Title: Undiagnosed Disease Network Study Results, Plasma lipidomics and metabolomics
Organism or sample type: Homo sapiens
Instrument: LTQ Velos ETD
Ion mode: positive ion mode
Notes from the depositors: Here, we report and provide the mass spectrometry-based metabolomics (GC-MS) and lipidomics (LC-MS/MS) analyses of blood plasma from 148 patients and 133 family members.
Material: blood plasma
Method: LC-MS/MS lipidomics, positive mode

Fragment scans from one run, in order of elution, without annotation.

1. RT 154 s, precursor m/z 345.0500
104.992 : 25; 127.016 : 1
148.998 : 3; 180.979 : 3
219.040 : 3; 227.069 : 2
249.050 : 4; 262.982 : 39
313.022 : 8; 345.048 : 100

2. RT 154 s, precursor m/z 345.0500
262.947 : 100; 271.185 : 2
285.159 : 4; 287.059 : 3
301.203 : 3; 312.976 : 15
327.213 : 12; 328.121 : 14

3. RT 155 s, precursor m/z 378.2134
97.065 : 81; 99.044 : 98
101.060 : 50; 113.060 : 41
115.076 : 49; 123.081 : 36
131.071 : 38; 138.045 : 100
141.091 : 65; 142.099 : 38
229.025 : 35; 248.875 : 30
249.305 : 30; 346.167 : 77

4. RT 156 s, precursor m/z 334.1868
97.065 : 4; 99.044 : 6
113.060 : 3; 123.081 : 3
169.085 : 3; 176.066 : 100
215.128 : 4; 235.298 : 3
238.007 : 3; 251.988 : 4
259.136 : 5; 274.112 : 3
301.136 : 6; 302.141 : 61

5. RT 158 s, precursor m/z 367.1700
123.042 : 100; 137.058 : 42
181.084 : 20; 193.084 : 36
203.030 : 43; 209.079 : 27
223.094 : 20; 237.111 : 82
253.105 : 34; 265.142 : 45
279.121 : 20; 279.158 : 32
285.071 : 29; 307.153 : 34

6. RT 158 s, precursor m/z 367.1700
123.033 : 44; 137.081 : 23
193.068 : 21; 209.038 : 20
237.080 : 100; 253.062 : 39
265.133 : 37; 267.173 : 19
279.127 : 41; 284.966 : 84
293.082 : 32; 307.100 : 92
309.174 : 23; 349.193 : 55

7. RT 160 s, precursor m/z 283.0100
133.086 : 2; 195.100 : 1
207.148 : 1; 209.079 : 2
283.011 : 100

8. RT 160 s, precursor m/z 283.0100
89.068 : 42; 123.025 : 15
133.087 : 67; 177.088 : 100
195.094 : 42; 200.980 : 10
209.042 : 56; 221.088 : 11
223.113 : 29; 225.115 : 23
237.147 : 17; 239.023 : 19
247.207 : 9; 265.152 : 94

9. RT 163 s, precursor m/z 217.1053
118.919 : 5; 125.161 : 8
143.072 : 7; 145.112 : 10
155.203 : 26; 157.949 : 9
159.169 : 21; 173.055 : 100
175.194 : 20; 176.060 : 7
183.128 : 8; 184.161 : 6
189.227 : 18; 199.010 : 47

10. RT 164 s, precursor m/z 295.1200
123.028 : 50; 137.068 : 19
165.113 : 10; 181.108 : 41
191.119 : 16; 195.102 : 23
207.108 : 38; 233.208 : 11
235.151 : 47; 237.113 : 45
249.192 : 17; 259.189 : 14
263.093 : 12; 277.213 : 100

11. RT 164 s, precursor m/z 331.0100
203.107 : 81; 227.139 : 17
231.207 : 16; 249.030 : 46
253.081 : 29; 263.038 : 19
271.105 : 28; 273.140 : 21
285.156 : 34; 295.171 : 15
299.066 : 43; 312.317 : 13
313.139 : 100; 314.235 : 20

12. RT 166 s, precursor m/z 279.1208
103.079 : 7; 123.166 : 9
177.112 : 8; 191.089 : 43
205.175 : 13; 215.082 : 9
217.143 : 8; 219.123 : 19
221.113 : 18; 233.228 : 15
235.103 : 10; 243.289 : 12
251.229 : 13; 261.130 : 100

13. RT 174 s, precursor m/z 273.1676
101.121 : 5; 163.133 : 6
185.054 : 6; 187.109 : 6
209.181 : 8; 211.209 : 9
213.136 : 19; 215.211 : 15
227.238 : 20; 231.102 : 11
237.141 : 9; 245.163 : 21
255.090 : 100; 256.202 : 63

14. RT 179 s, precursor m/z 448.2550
97.122 : 14; 99.046 : 14
109.077 : 12; 113.110 : 12
115.062 : 14; 141.081 : 12
156.989 : 12; 169.085 : 23
318.228 : 28; 371.171 : 14
403.182 : 14; 413.274 : 37
430.323 : 28; 431.216 : 100

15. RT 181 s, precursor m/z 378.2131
97.061 : 46; 99.128 : 66
111.128 : 25; 113.027 : 37
115.057 : 43; 123.166 : 24
141.137 : 34; 157.066 : 67
248.147 : 29; 315.153 : 17
327.205 : 19; 343.221 : 25
360.307 : 98; 361.238 : 100

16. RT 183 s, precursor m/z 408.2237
97.045 : 57; 99.112 : 33
101.100 : 24; 109.034 : 28
113.075 : 42; 115.038 : 43
123.084 : 27; 157.149 : 26
169.031 : 33; 348.224 : 24
373.171 : 29; 389.258 : 43
390.316 : 100; 391.202 : 86

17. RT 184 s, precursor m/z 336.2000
99.125 : 14; 113.080 : 8
115.110 : 16; 123.038 : 16
131.080 : 10; 169.088 : 10
189.105 : 7; 276.218 : 14
277.202 : 31; 278.178 : 11
300.148 : 15; 301.200 : 12
318.185 : 100; 319.142 : 65

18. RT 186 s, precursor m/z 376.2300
97.130 : 13; 99.065 : 34
113.100 : 10; 123.118 : 7
141.166 : 6; 157.099 : 47
169.138 : 8; 299.204 : 9
313.248 : 8; 316.153 : 6
331.306 : 8; 341.143 : 41
358.415 : 23; 359.218 : 100

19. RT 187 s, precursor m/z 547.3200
343.283 : 8; 357.295 : 9
417.281 : 42; 449.154 : 10
459.270 : 11; 487.349 : 17
489.399 : 11; 501.380 : 10
503.395 : 9; 511.275 : 8
512.383 : 14; 515.410 : 9
529.213 : 100; 530.351 : 73

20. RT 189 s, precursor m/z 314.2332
85.059 : 21; 135.154 : 4
153.092 : 9; 255.165 : 100
296.177 : 5; 297.150 : 10

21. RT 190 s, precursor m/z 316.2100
85.064 : 4; 176.113 : 14
184.219 : 3; 216.111 : 100
239.190 : 7; 255.183 : 3
256.138 : 15; 257.135 : 15
260.229 : 6; 270.216 : 3
271.256 : 4; 281.213 : 8
298.246 : 16; 299.176 : 59

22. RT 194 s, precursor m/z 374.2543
113.060 : 35; 146.118 : 71
374.255 : 100

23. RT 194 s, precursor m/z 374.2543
113.073 : 23; 146.129 : 100
297.194 : 4; 302.372 : 3
311.350 : 2; 329.210 : 3
339.226 : 6; 356.317 : 5
357.233 : 24

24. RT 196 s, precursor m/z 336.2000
95.085 : 10; 97.059 : 18
99.129 : 11; 101.074 : 11
113.073 : 16; 115.012 : 13
123.103 : 11; 276.220 : 12
277.186 : 25; 292.159 : 9
300.178 : 14; 301.230 : 9
318.249 : 100; 319.176 : 61

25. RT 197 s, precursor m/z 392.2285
98.998 : 37; 101.073 : 12
109.101 : 11; 111.153 : 11
113.123 : 31; 115.070 : 13
123.142 : 12; 149.024 : 11
157.099 : 24; 329.159 : 13
332.232 : 12; 357.190 : 41
374.275 : 63; 375.173 : 100

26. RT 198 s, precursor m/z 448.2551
99.068 : 12; 109.124 : 14
115.110 : 17; 122.998 : 15
141.066 : 12; 157.008 : 12
169.065 : 26; 318.174 : 39
385.263 : 11; 403.181 : 11
413.272 : 35; 430.328 : 31
431.213 : 100; 448.253 : 27

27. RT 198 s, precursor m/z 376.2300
97.059 : 11; 99.034 : 33
113.088 : 12; 146.127 : 7
157.051 : 41; 169.086 : 8
171.114 : 7; 209.139 : 10
299.211 : 7; 313.184 : 8
331.206 : 7; 341.188 : 36
358.333 : 14; 359.182 : 100

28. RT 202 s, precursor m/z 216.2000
87.085 : 14; 138.081 : 4
156.084 : 4; 158.017 : 5
173.167 : 4; 174.185 : 8
174.964 : 6; 180.123 : 5
181.140 : 5; 188.212 : 8
198.180 : 43; 199.227 : 33
211.164 : 3; 216.200 : 100

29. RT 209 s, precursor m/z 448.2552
97.049 : 16; 99.026 : 17
109.042 : 14; 115.029 : 17
123.019 : 16; 157.026 : 16
169.049 : 24; 318.181 : 37
385.120 : 15; 403.291 : 14
413.303 : 28; 429.519 : 13
430.406 : 33; 431.214 : 100

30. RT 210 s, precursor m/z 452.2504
97.092 : 21; 99.013 : 33
111.109 : 16; 113.005 : 32
123.036 : 14; 157.022 : 22
388.186 : 36; 392.203 : 15
395.106 : 32; 396.082 : 55
418.225 : 16; 433.214 : 42
434.195 : 100; 435.295 : 43

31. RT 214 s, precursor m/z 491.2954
111.106 : 12; 113.096 : 11
123.116 : 24; 137.082 : 13
157.137 : 17; 287.198 : 11
319.197 : 10; 362.212 : 27
432.313 : 27; 456.451 : 11
457.217 : 47; 473.413 : 18
474.354 : 100; 475.238 : 80

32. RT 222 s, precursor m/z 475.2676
113.018 : 5; 123.114 : 5
157.134 : 8; 169.080 : 5
346.316 : 13; 399.190 : 8
401.254 : 4; 413.226 : 5
416.253 : 6; 431.339 : 4
441.296 : 19; 457.239 : 7
458.246 : 13; 459.259 : 100

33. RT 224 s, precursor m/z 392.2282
97.053 : 15; 99.028 : 29
111.133 : 15; 113.006 : 28
115.133 : 14; 123.106 : 11
149.086 : 10; 157.024 : 29
262.239 : 16; 329.178 : 14
357.152 : 31; 373.409 : 18
374.246 : 51; 375.137 : 100

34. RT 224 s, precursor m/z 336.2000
97.065 : 41; 123.080 : 40
222.150 : 36; 318.238 : 100

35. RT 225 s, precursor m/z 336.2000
97.108 : 10; 101.070 : 11
115.106 : 8; 206.193 : 7
215.178 : 9; 248.247 : 8
276.253 : 14; 278.194 : 11
290.266 : 10; 292.262 : 18
300.339 : 9; 301.230 : 14
318.190 : 100; 319.246 : 60

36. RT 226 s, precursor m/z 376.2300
97.116 : 12; 99.076 : 36
111.058 : 8; 113.075 : 7
123.140 : 7; 157.087 : 52
169.152 : 8; 299.226 : 9
313.254 : 7; 316.238 : 7
331.209 : 11; 341.216 : 46
358.370 : 23; 359.215 : 100

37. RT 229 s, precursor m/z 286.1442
183.174 : 25; 201.046 : 100
269.122 : 4; 286.141 : 59

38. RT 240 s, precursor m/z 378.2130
97.009 : 66; 99.095 : 41
101.098 : 34; 111.064 : 21
113.046 : 30; 115.011 : 47
123.110 : 39; 141.149 : 22
157.035 : 39; 231.047 : 19
248.090 : 31; 342.967 : 40
360.109 : 86; 361.152 : 100

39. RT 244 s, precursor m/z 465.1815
331.111 : 4; 377.113 : 2
387.165 : 62; 387.804 : 2
409.072 : 50; 433.116 : 100
447.287 : 5

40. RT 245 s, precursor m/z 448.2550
97.067 : 14; 99.022 : 14
113.057 : 11; 123.105 : 14
141.022 : 12; 156.987 : 14
169.079 : 24; 318.204 : 31
371.255 : 13; 392.126 : 100
413.324 : 29; 429.333 : 18
430.385 : 49; 431.238 : 82

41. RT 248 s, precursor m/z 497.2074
197.079 : 13; 301.183 : 2
367.189 : 2; 401.249 : 44
409.131 : 3; 419.245 : 100
440.158 : 5; 441.177 : 6
447.169 : 22; 465.196 : 58
479.182 : 32

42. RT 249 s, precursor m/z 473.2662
123.100 : 13; 269.142 : 11
343.170 : 21; 369.040 : 13
385.289 : 12; 409.259 : 17
413.243 : 19; 415.280 : 21
427.321 : 12; 437.285 : 25
438.256 : 15; 454.264 : 12
455.402 : 100; 456.343 : 57

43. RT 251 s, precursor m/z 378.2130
97.109 : 75; 99.045 : 100
111.054 : 39; 113.049 : 70
115.124 : 85; 123.038 : 77
137.027 : 22; 141.147 : 55
155.166 : 39; 157.135 : 76
248.139 : 65; 343.257 : 26
360.318 : 58; 361.145 : 89

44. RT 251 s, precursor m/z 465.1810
331.195 : 3; 377.209 : 3
387.184 : 63; 409.124 : 60
433.173 : 100; 433.816 : 2
447.282 : 2

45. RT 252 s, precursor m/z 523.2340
295.109 : 10; 335.274 : 10
337.121 : 10; 365.234 : 11
393.264 : 18; 409.350 : 10
435.256 : 12; 461.393 : 8
463.233 : 28; 464.560 : 10
465.258 : 100; 504.441 : 18
505.301 : 61; 506.369 : 10

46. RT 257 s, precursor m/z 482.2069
294.209 : 5; 351.178 : 4
367.165 : 4; 393.269 : 4
421.305 : 6; 422.171 : 5
423.358 : 4; 436.288 : 3
437.389 : 3; 446.323 : 3
447.239 : 5; 463.371 : 12
464.285 : 22; 465.207 : 100

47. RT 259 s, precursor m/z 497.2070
197.063 : 13; 301.136 : 3
401.239 : 43; 409.184 : 2
419.203 : 100; 419.862 : 2
439.216 : 2; 440.179 : 8
441.150 : 7; 447.175 : 23
465.200 : 57; 479.199 : 28

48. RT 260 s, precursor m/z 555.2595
295.074 : 4; 309.191 : 3
311.181 : 5; 365.183 : 3
367.215 : 3; 425.220 : 9
465.264 : 8; 467.269 : 4
495.314 : 7; 497.158 : 100
536.577 : 3; 537.331 : 13
538.372 : 3; 546.837 : 6

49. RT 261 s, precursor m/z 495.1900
195.053 : 2; 369.220 : 11
439.165 : 100; 477.322 : 2

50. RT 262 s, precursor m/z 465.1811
331.180 : 4; 377.144 : 2
387.207 : 60; 409.151 : 51
433.186 : 100

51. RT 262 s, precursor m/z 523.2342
279.249 : 4; 308.923 : 4
323.159 : 4; 325.182 : 3
337.274 : 4; 351.244 : 3
393.199 : 4; 447.313 : 8
449.423 : 5; 463.126 : 10
465.195 : 100; 504.484 : 9
505.410 : 27; 506.388 : 5

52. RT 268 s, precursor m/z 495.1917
195.120 : 2; 369.238 : 11
439.154 : 100

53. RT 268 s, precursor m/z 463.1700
275.009 : 13; 351.040 : 21
407.103 : 100; 463.165 : 27

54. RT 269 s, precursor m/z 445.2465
253.236 : 16; 271.179 : 14
313.155 : 9; 357.284 : 11
385.180 : 20; 387.152 : 8
399.338 : 16; 409.306 : 27
410.258 : 14; 426.518 : 11
427.335 : 100; 428.267 : 45
429.161 : 34; 436.777 : 17

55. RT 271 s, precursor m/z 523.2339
209.146 : 3; 275.221 : 3
309.319 : 2; 319.146 : 2
337.291 : 3; 353.263 : 4
393.309 : 4; 423.311 : 3
425.214 : 3; 449.314 : 4
465.207 : 100; 504.595 : 4
505.314 : 3; 506.404 : 3

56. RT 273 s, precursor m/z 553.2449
237.277 : 2; 309.137 : 3
423.269 : 6; 465.252 : 10
466.224 : 4; 493.361 : 4
495.191 : 100; 535.342 : 9
544.820 : 3

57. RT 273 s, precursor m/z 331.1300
83.046 : 10; 101.085 : 5
175.035 : 67; 181.058 : 8
227.038 : 9; 231.086 : 42
253.093 : 2; 271.149 : 2
275.076 : 100; 285.259 : 2
301.074 : 2; 313.201 : 10

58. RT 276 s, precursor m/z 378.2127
99.060 : 80; 101.125 : 23
111.026 : 27; 113.120 : 42
115.137 : 48; 123.159 : 45
141.129 : 28; 157.109 : 57
248.072 : 41; 318.206 : 25
343.115 : 30; 359.407 : 27
360.226 : 100; 361.235 : 87

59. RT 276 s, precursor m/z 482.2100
294.345 : 11; 295.337 : 6
351.228 : 7; 393.290 : 7
419.119 : 6; 421.265 : 6
422.278 : 8; 423.409 : 5
424.387 : 6; 446.347 : 6
447.297 : 10; 463.394 : 18
464.341 : 37; 465.263 : 100

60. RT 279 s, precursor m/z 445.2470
213.090 : 13; 237.299 : 12
271.113 : 12; 311.350 : 12
339.341 : 13; 347.272 : 14
352.375 : 13; 387.182 : 11
409.362 : 22; 426.515 : 13
427.445 : 100; 428.432 : 54
429.281 : 14; 436.806 : 10

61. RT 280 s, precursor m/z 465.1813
331.126 : 4; 335.119 : 3
369.206 : 4; 377.149 : 6
387.184 : 73; 405.180 : 7
407.170 : 3; 409.090 : 82
415.191 : 3; 429.311 : 4
433.129 : 100; 446.302 : 5
447.274 : 30; 448.270 : 3

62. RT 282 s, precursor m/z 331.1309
83.067 : 9; 101.061 : 4
175.020 : 63; 181.032 : 8
227.057 : 7; 231.061 : 42
275.041 : 100; 301.132 : 2
313.209 : 7; 331.135 : 79

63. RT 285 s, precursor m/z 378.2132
95.059 : 23; 97.067 : 60
99.125 : 70; 101.079 : 32
113.127 : 39; 115.143 : 58
123.075 : 29; 157.052 : 61
248.205 : 35; 318.201 : 28
332.307 : 17; 343.249 : 21
360.291 : 95; 361.250 : 100

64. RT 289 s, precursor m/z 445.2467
255.262 : 10; 313.210 : 7
371.201 : 7; 385.230 : 16
387.267 : 11; 399.306 : 18
400.276 : 8; 401.284 : 8
409.368 : 18; 410.299 : 6
427.232 : 100; 428.218 : 44
429.115 : 33; 436.764 : 13

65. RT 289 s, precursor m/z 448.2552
109.136 : 14; 115.035 : 17
123.071 : 16; 141.085 : 11
157.040 : 14; 169.084 : 24
318.172 : 34; 391.178 : 18
392.166 : 21; 403.273 : 23
413.338 : 25; 429.398 : 26
430.345 : 56; 431.239 : 100

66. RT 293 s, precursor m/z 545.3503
415.270 : 16; 455.144 : 10
457.204 : 11; 469.317 : 10
483.373 : 8; 485.313 : 22
487.389 : 15; 499.309 : 9
501.387 : 9; 509.083 : 10
510.275 : 20; 527.337 : 63
528.261 : 50; 545.346 : 100

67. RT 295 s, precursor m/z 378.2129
97.110 : 56; 99.017 : 66
101.106 : 20; 111.062 : 20
113.063 : 47; 141.146 : 33
155.138 : 22; 157.087 : 59
159.178 : 20; 248.153 : 35
342.127 : 24; 343.230 : 29
360.115 : 100; 361.146 : 90

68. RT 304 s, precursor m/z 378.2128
99.049 : 61; 101.059 : 36
111.119 : 26; 113.036 : 51
115.030 : 62; 141.142 : 20
142.119 : 16; 157.020 : 60
171.166 : 19; 248.220 : 37
318.243 : 34; 343.243 : 39
360.178 : 97; 361.280 : 100

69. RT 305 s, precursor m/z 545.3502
355.223 : 20; 415.283 : 31
449.151 : 29; 450.251 : 49
468.554 : 22; 469.474 : 21
485.189 : 31; 487.402 : 29
501.357 : 17; 509.350 : 15
510.392 : 22; 527.282 : 100
528.391 : 79; 536.478 : 15

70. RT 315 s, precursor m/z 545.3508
321.924 : 5; 322.935 : 4
387.446 : 4; 415.251 : 5
431.313 : 3; 457.269 : 3
485.286 : 6; 487.382 : 5
510.300 : 4; 526.557 : 6
527.261 : 15; 528.308 : 11
536.202 : 100; 536.972 : 19

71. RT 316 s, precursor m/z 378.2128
99.061 : 67; 101.050 : 25
111.140 : 23; 113.003 : 44
115.135 : 40; 123.134 : 37
141.073 : 23; 157.058 : 41
248.191 : 30; 318.258 : 20
343.292 : 26; 359.246 : 22
360.294 : 92; 361.185 : 100

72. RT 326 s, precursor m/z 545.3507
343.111 : 15; 355.204 : 11
415.250 : 33; 445.201 : 11
457.217 : 12; 485.388 : 14
487.205 : 25; 499.328 : 10
509.622 : 13; 510.261 : 22
513.356 : 12; 527.289 : 100
528.273 : 59; 536.412 : 37

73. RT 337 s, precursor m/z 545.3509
255.221 : 4; 272.273 : 92
273.306 : 100; 415.385 : 3
457.358 : 3; 468.349 : 2
469.274 : 2; 485.279 : 4
487.409 : 3; 501.467 : 3
510.441 : 3; 527.427 : 17
528.347 : 9

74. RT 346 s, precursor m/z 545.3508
184.100 : 33; 185.091 : 16
186.119 : 24; 267.279 : 12
272.303 : 12; 487.323 : 18
499.731 : 14; 501.488 : 19
509.504 : 35; 510.405 : 17
526.359 : 38; 527.361 : 100
528.348 : 56; 536.237 : 27

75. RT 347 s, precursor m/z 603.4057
133.042 : 4; 177.055 : 6
221.090 : 3; 265.111 : 3
277.200 : 14; 279.118 : 4
299.161 : 4; 321.180 : 17
491.245 : 28; 515.350 : 10
544.418 : 3; 545.339 : 100
559.473 : 9; 585.228 : 5

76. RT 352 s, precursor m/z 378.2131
98.962 : 72; 101.083 : 28
111.084 : 23; 113.038 : 27
115.060 : 45; 123.042 : 33
141.102 : 28; 155.160 : 22
156.998 : 47; 248.174 : 30
318.254 : 25; 359.300 : 22
360.294 : 100; 361.267 : 80

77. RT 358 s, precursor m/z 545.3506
184.128 : 20; 185.136 : 6
186.184 : 7; 355.419 : 6
383.148 : 7; 413.299 : 6
415.299 : 14; 457.342 : 8
485.322 : 19; 510.350 : 7
513.328 : 7; 526.400 : 100
527.408 : 77; 528.317 : 30

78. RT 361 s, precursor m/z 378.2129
97.079 : 51; 99.052 : 62
101.033 : 21; 111.040 : 40
113.085 : 34; 123.076 : 38
141.078 : 23; 157.057 : 52
171.217 : 23; 248.175 : 29
343.291 : 24; 359.441 : 21
360.296 : 98; 361.194 : 100

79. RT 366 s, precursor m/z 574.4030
339.322 : 10; 401.256 : 10
444.475 : 13; 445.312 : 17
480.809 : 37; 481.515 : 59
497.353 : 22; 514.428 : 14
515.457 : 10; 538.312 : 12
539.385 : 57; 555.528 : 36
556.513 : 53; 557.351 : 100

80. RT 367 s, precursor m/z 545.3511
186.040 : 14; 303.230 : 13
327.294 : 12; 468.405 : 18
471.208 : 18; 481.333 : 26
483.395 : 16; 485.503 : 50
487.458 : 13; 501.523 : 13
509.584 : 22; 510.362 : 43
527.477 : 100; 528.410 : 29

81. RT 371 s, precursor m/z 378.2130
85.081 : 16; 99.045 : 36
111.065 : 15; 113.117 : 29
115.090 : 26; 123.140 : 26
141.076 : 22; 157.052 : 37
248.187 : 21; 318.186 : 13
343.089 : 15; 359.243 : 15
360.293 : 100; 361.197 : 54

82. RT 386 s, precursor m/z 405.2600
275.187 : 8; 291.061 : 10
305.199 : 6; 317.341 : 7
331.237 : 10; 345.237 : 10
347.290 : 8; 359.346 : 6
361.322 : 6; 369.322 : 16
373.273 : 7; 386.692 : 12
387.335 : 100; 388.286 : 26

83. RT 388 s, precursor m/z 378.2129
97.106 : 28; 99.002 : 57
101.119 : 36; 111.120 : 25
113.001 : 35; 114.937 : 58
123.113 : 44; 141.130 : 29
157.168 : 38; 318.201 : 20
343.286 : 23; 359.416 : 27
360.270 : 100; 361.149 : 95

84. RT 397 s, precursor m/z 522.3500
104.107 : 4; 125.000 : 2
184.074 : 100; 185.077 : 39
186.078 : 27; 504.337 : 3

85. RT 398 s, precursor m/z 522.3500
184.079 : 75; 185.110 : 32
186.082 : 21; 502.423 : 4
503.545 : 21; 504.396 : 100

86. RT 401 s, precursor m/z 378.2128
95.094 : 12; 97.126 : 30
99.041 : 47; 111.012 : 13
113.040 : 24; 115.058 : 22
123.090 : 22; 141.122 : 16
157.040 : 26; 248.118 : 37
343.216 : 14; 359.307 : 24
360.308 : 100; 361.314 : 66

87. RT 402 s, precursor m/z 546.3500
104.107 : 44; 105.110 : 12
133.086 : 3; 184.074 : 100
185.077 : 34; 186.078 : 17
291.233 : 2; 527.333 : 4
528.336 : 11; 546.346 : 35

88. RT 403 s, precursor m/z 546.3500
184.103 : 25; 185.090 : 7
527.377 : 100; 528.401 : 53
529.425 : 35

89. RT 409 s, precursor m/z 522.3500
104.107 : 39; 105.110 : 12
125.000 : 2; 184.074 : 100
185.077 : 37; 186.078 : 22
503.334 : 3; 504.336 : 9
522.347 : 17

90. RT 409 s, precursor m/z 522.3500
184.101 : 25; 185.078 : 8
186.059 : 2; 503.403 : 100
504.317 : 39

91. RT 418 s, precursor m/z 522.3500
104.107 : 43; 105.110 : 16
106.111 : 3; 184.074 : 100
185.077 : 37; 186.078 : 26
339.280 : 2; 504.337 : 12
522.347 : 25
